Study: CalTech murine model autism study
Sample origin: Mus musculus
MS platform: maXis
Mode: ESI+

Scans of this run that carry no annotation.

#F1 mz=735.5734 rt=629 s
big peaks [40-100%] at m/z 184.073.
mid-size peaks [10-40%] at m/z 313.281,379.281,380.283,599.499,732.542.
small peaks [0-10%] at m/z 124.997,152.063,184.881,185.077,189.147,247.092,268.003,314.251,331.141,393.238,398.285,448.066,463.199,479.359,481.288,531.395,560.465,595.519,628.371,688.869,733.562,735.572.

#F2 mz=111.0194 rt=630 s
big peaks [40-100%] at m/z 88.003,97.009,100.013.
mid-size peaks [10-40%] at m/z 77.999,78.976,78.999,79.996,87.002,96.010,97.997,101.011,105.990,106.012,107.011,109.020,111.017.
small peaks [0-10%] at m/z 83.996,91.027.

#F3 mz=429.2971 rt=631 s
big peaks [40-100%] at m/z 429.301.
mid-size peaks [10-40%] at m/z 369.298,427.236,427.302.
small peaks [0-10%] at m/z 81.068,85.029,86.097,129.100,131.000,136.062,176.007,218.095,269.114,269.269,292.825,301.138,301.958,336.231,338.179,347.764,371.165,372.152,386.820,409.254,409.331,413.345,415.212,427.024.

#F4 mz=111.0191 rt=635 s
big peaks [40-100%] at m/z 78.998,88.003,89.002,97.007.
mid-size peaks [10-40%] at m/z 79.995,82.997,83.997,87.079,100.012,106.013.
small peaks [0-10%] at m/z 87.001,97.994.

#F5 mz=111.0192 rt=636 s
big peaks [40-100%] at m/z 78.999,88.003,97.008.
mid-size peaks [10-40%] at m/z 91.006,96.008,100.014,106.013,107.010,109.017,111.023.
small peaks [0-10%] at m/z 89.004,97.998.

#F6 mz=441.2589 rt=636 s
big peaks [40-100%] at m/z 441.261.
mid-size peaks [10-40%] at m/z 107.029,197.885,251.187,319.206,337.172,377.889,379.283,409.767,412.799.
small peaks [0-10%] at m/z 80.948,164.994,184.069,191.152,195.062,217.097,241.270,243.085,339.676,365.226,379.250,406.207,413.775,420.832,423.243,424.300,429.047,439.398.

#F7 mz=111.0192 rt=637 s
big peaks [40-100%] at m/z 88.004,97.008.
mid-size peaks [10-40%] at m/z 78.999,97.998,100.010,109.017.
small peaks [0-10%] at m/z 83.996,87.000,91.008,99.013,111.019.

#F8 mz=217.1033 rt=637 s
big peaks [40-100%] at m/z 217.103.
mid-size peaks [10-40%] at m/z 133.927,135.926,151.940.

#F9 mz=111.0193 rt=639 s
big peaks [40-100%] at m/z 78.998,88.003,97.010,100.013.
mid-size peaks [10-40%] at m/z 81.054,83.994,96.013,99.013,101.015,101.945,106.012,109.018.
small peaks [0-10%] at m/z 101.055.

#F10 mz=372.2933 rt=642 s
big peaks [40-100%] at m/z 372.294.
mid-size peaks [10-40%] at m/z 160.969,268.304,269.890,350.740.
small peaks [0-10%] at m/z 176.064,184.075,247.090,268.265,273.990,281.227,293.180,306.878,324.119,370.109,370.300.

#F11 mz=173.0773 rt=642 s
big peaks [40-100%] at m/z 173.076.
mid-size peaks [10-40%] at m/z 133.925,154.968.
small peaks [0-10%] at m/z 130.061,145.964.

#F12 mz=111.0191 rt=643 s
big peaks [40-100%] at m/z 78.998,88.004,100.013.
mid-size peaks [10-40%] at m/z 77.997,84.000,89.001,91.008,93.000,97.008,98.899,106.013,107.011.
small peaks [0-10%] at m/z 89.942,98.000,98.998,100.976,109.019.

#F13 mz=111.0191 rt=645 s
big peaks [40-100%] at m/z 78.999,88.004,97.008,100.012,109.017.
mid-size peaks [10-40%] at m/z 79.997,83.997,87.000,87.934,91.983,96.007,97.999,101.015,107.012,111.022.

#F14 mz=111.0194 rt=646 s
big peaks [40-100%] at m/z 88.004,97.010.
mid-size peaks [10-40%] at m/z 78.997,82.993,83.993,89.002,98.004,100.013,106.012,109.018.
small peaks [0-10%] at m/z 87.002,107.012,109.001.

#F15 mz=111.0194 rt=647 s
big peaks [40-100%] at m/z 78.998,88.004,97.011,100.014.
mid-size peaks [10-40%] at m/z 83.001,84.001,91.005,93.001,96.987,98.001,106.015,107.013,109.018.

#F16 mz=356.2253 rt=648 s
big peaks [40-100%] at m/z 132.011,356.224.
small peaks [0-10%] at m/z 81.068,85.101,86.005,95.083,109.099,133.015,137.128,149.078,184.886,200.118,207.211,220.851,224.025,226.037,233.160,253.869,254.244,255.141,256.921,292.838,299.127,337.159,352.959,354.233,354.379,354.415.

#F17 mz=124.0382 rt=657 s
big peaks [40-100%] at m/z 124.036.
small peaks [0-10%] at m/z 107.058,115.961,116.973.

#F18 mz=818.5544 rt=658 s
big peaks [40-100%] at m/z 184.072.
mid-size peaks [10-40%] at m/z 818.554.
small peaks [0-10%] at m/z 124.998,185.078,630.551,631.557,814.563,814.627,814.696,815.695,816.577,816.638,816.708.

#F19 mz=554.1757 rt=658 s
big peaks [40-100%] at m/z 223.063,371.100.
mid-size peaks [10-40%] at m/z 207.030,224.064,225.043,267.000,281.051,285.009,297.080,299.061,355.070,356.070,357.065,372.101,373.101.
small peaks [0-10%] at m/z 191.004,226.044,265.023,267.999,282.047,283.034,298.082,300.060,374.097,445.117.

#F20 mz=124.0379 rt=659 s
big peaks [40-100%] at m/z 124.037.
small peaks [0-10%] at m/z 83.060,101.030,113.964.

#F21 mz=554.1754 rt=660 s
big peaks [40-100%] at m/z 223.063,371.100.
mid-size peaks [10-40%] at m/z 207.033,224.062,225.040,266.998,281.052,285.005,297.083,299.058,355.067,372.100,373.100.
small peaks [0-10%] at m/z 149.048,208.034,226.039,265.018,268.002,282.052,286.006,298.082,300.059,301.057,306.315,356.071,357.067,374.104,551.631.

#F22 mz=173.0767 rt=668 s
big peaks [40-100%] at m/z 173.079.
mid-size peaks [10-40%] at m/z 137.962,153.958.
small peaks [0-10%] at m/z 128.071,130.066,132.100,133.930,139.062,150.982,157.077.

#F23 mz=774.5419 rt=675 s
big peaks [40-100%] at m/z 184.072,385.274,774.547.
mid-size peaks [10-40%] at m/z 339.289,386.277,390.277,633.526,770.512,771.490,772.513,772.579.
small peaks [0-10%] at m/z 79.055,95.084,124.998,129.069,133.100,137.058,185.077,278.180,337.272,341.301,480.043,508.280,509.284,634.535,635.476,771.434,771.552.

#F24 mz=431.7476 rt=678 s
big peaks [40-100%] at m/z 86.096,169.002,184.072,211.030,225.006,237.042,255.006,358.332,382.175.
mid-size peaks [10-40%] at m/z 143.087,171.030,192.046,192.976,197.042,206.055,207.007,215.027,220.070,225.997,229.045,231.067,304.976,332.032,375.208,386.118,414.767,417.245,418.249.

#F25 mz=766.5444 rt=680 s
big peaks [40-100%] at m/z 184.072.
mid-size peaks [10-40%] at m/z 185.078,625.522,626.519,764.562,766.544.
small peaks [0-10%] at m/z 124.998,129.068,166.054,177.090,339.285,340.298,341.311,577.519,579.528,623.484,627.458,707.444,763.500,763.597.

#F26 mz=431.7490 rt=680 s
big peaks [40-100%] at m/z 86.095,184.072.
mid-size peaks [10-40%] at m/z 124.995,157.943,171.100,176.107,181.028,188.100,188.979,191.008,193.002,197.014,198.999,211.046,221.003,231.130,240.058,240.084,276.068,277.053,294.893,311.306,371.111,383.181,385.169,418.255,419.257,429.380.

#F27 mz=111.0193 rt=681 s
big peaks [40-100%] at m/z 88.004.
mid-size peaks [10-40%] at m/z 78.999,79.996,92.994,97.008,98.006,100.011,109.018.
small peaks [0-10%] at m/z 99.050,101.029,106.008.

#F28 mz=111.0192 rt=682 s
big peaks [40-100%] at m/z 78.999,88.003,97.008,98.003,100.011,109.019.
mid-size peaks [10-40%] at m/z 83.938,83.996,89.001,91.006,92.005.

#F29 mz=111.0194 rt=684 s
big peaks [40-100%] at m/z 88.004,100.013.
mid-size peaks [10-40%] at m/z 79.000,84.994,89.000,93.000,97.009,97.998,106.016,109.018,111.018.
small peaks [0-10%] at m/z 98.994.

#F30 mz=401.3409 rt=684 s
big peaks [40-100%] at m/z 401.343.
mid-size peaks [10-40%] at m/z 109.098,131.082,133.099,161.132,177.123,229.161,276.247,365.313,381.250,383.327,399.323.
small peaks [0-10%] at m/z 83.082,97.097,126.136,144.950,184.072,199.066,200.144,203.143,215.127,301.168,337.119,350.276,368.222,380.775,389.778,399.142.

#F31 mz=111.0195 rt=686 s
big peaks [40-100%] at m/z 88.004,97.008,100.012.
mid-size peaks [10-40%] at m/z 78.998,88.108,91.006,93.001,96.014,97.998,98.017,99.988,101.011,102.956,109.016.

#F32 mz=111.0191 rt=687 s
big peaks [40-100%] at m/z 78.999,88.003,97.009,98.000,100.013.
mid-size peaks [10-40%] at m/z 87.004,89.004,91.008,93.001,98.014,101.001,109.015,111.018.

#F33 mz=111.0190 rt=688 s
big peaks [40-100%] at m/z 78.997,88.003,97.008,100.010.
mid-size peaks [10-40%] at m/z 89.002,91.004,98.008,99.098,106.015,109.022.
small peaks [0-10%] at m/z 79.998.

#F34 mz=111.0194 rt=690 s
big peaks [40-100%] at m/z 78.999,88.004,97.008.
mid-size peaks [10-40%] at m/z 89.000,93.001,98.002,98.025,100.012,101.005,102.954,106.012,111.021.
small peaks [0-10%] at m/z 92.004,98.081,98.856,106.089,108.971.

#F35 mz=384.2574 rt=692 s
big peaks [40-100%] at m/z 132.012,384.255.
mid-size peaks [10-40%] at m/z 75.022,139.111,269.134,290.160,338.338,381.249,382.358,382.440.
small peaks [0-10%] at m/z 86.006,164.080,193.792,215.145,288.262,338.254,368.245,382.329.

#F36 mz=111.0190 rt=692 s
big peaks [40-100%] at m/z 88.003,97.008.
mid-size peaks [10-40%] at m/z 78.998,91.004,98.004,100.014,106.011,109.025.
small peaks [0-10%] at m/z 79.052,83.997.

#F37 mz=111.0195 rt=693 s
big peaks [40-100%] at m/z 78.998,88.004,97.009,97.998.
mid-size peaks [10-40%] at m/z 79.996,83.996,89.001,91.008,93.003,106.015,111.017.
small peaks [0-10%] at m/z 82.064,99.013,100.013.

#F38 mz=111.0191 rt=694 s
big peaks [40-100%] at m/z 88.004.
mid-size peaks [10-40%] at m/z 78.997,93.000,97.010,98.003,100.011,106.013,109.019.
small peaks [0-10%] at m/z 91.009,101.012,107.023.

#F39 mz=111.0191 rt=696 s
big peaks [40-100%] at m/z 88.003,97.009,100.014.
mid-size peaks [10-40%] at m/z 84.994,87.005,93.001,98.004,98.998,101.007,106.014,109.019,111.020.

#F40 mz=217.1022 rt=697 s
big peaks [40-100%] at m/z 217.103.
mid-size peaks [10-40%] at m/z 135.923,152.955,174.954.
small peaks [0-10%] at m/z 133.927,146.079,175.078,176.976.

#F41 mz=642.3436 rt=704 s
big peaks [40-100%] at m/z 264.268,642.340.
mid-size peaks [10-40%] at m/z 126.053,138.056,168.068,186.072,204.092,220.995,256.267,265.274,279.001,320.024,381.026,498.240,520.519,633.339,639.344,640.414.
small peaks [0-10%] at m/z 137.004,177.146,179.176,181.046,206.990,262.004,280.993,316.006,341.030,367.072.

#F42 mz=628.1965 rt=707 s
big peaks [40-100%] at m/z 223.061,285.009,355.069,371.104.
mid-size peaks [10-40%] at m/z 207.026,208.032,225.043,265.018,266.998,269.003,281.048,282.051,283.033,299.061,300.058,341.023,356.077,359.027,372.105,373.101,429.085,445.112,625.947.
small peaks [0-10%] at m/z 224.066,225.065,297.083,341.309,625.404.

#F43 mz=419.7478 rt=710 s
big peaks [40-100%] at m/z 124.998,166.062,169.003,184.074,185.007,199.006,207.040,227.035,229.030,358.160,361.165,363.157,419.753.
mid-size peaks [10-40%] at m/z 83.086,155.021,163.015,171.973,177.019,183.027,187.007,189.000,201.020,213.016,228.032,241.032,263.066,311.303,359.169.

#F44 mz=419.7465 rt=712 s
big peaks [40-100%] at m/z 184.071,361.167.
mid-size peaks [10-40%] at m/z 86.094,106.995,142.994,153.990,157.022,159.010,163.016,166.993,187.006,188.997,191.000,192.989,195.072,206.025,209.085,211.025,214.060,223.023,225.040,229.025,241.034,272.987,321.149,358.172,361.117,417.294.

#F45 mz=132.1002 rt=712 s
big peaks [40-100%] at m/z 86.094,132.101.
mid-size peaks [10-40%] at m/z 88.003,97.013,111.020,121.965.
small peaks [0-10%] at m/z 78.998,97.994,100.016,101.030,106.061,112.017,112.902,115.962,121.025.

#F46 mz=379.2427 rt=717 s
big peaks [40-100%] at m/z 184.072,379.244.
mid-size peaks [10-40%] at m/z 181.016,185.074,231.926,251.121,255.005,260.239,265.267,270.022,370.240,371.145,371.237.
small peaks [0-10%] at m/z 86.083,109.097,149.137,166.995,171.029,172.002,188.027,209.034,220.030,252.114,272.015,293.092,293.131,342.698,349.214.

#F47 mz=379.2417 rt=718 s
big peaks [40-100%] at m/z 184.072,379.245.
mid-size peaks [10-40%] at m/z 164.141,246.034,370.236.
small peaks [0-10%] at m/z 83.084,113.131,124.999,126.005,132.008,136.931,180.920,208.045,223.062,235.053,251.127,258.004,270.005,273.111,277.289,301.009,318.167,319.178,368.755,369.253,370.304,370.727,371.740.

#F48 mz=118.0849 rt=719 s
big peaks [40-100%] at m/z 118.085.
mid-size peaks [10-40%] at m/z 76.930.

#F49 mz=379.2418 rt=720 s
big peaks [40-100%] at m/z 184.070.
mid-size peaks [10-40%] at m/z 124.995,156.995,160.975,163.148,167.010,185.079,207.050,212.937,222.970,226.960,234.047,239.989,241.907,246.228,252.122,260.218,263.000,270.035,273.995,285.134,289.086,294.115,318.174,355.913,372.240,377.333,377.716.

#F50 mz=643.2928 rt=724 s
big peaks [40-100%] at m/z 643.292.
small peaks [0-10%] at m/z 118.079,125.131,204.124,223.055,253.194,264.271,270.711,313.268,316.204,522.978,536.067,546.772,557.347,574.357,580.490,612.606,623.329,632.305,640.409,640.549,640.683,640.904,641.307,641.399,641.500,641.551.

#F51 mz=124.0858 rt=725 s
big peaks [40-100%] at m/z 124.086.
small peaks [0-10%] at m/z 115.959.
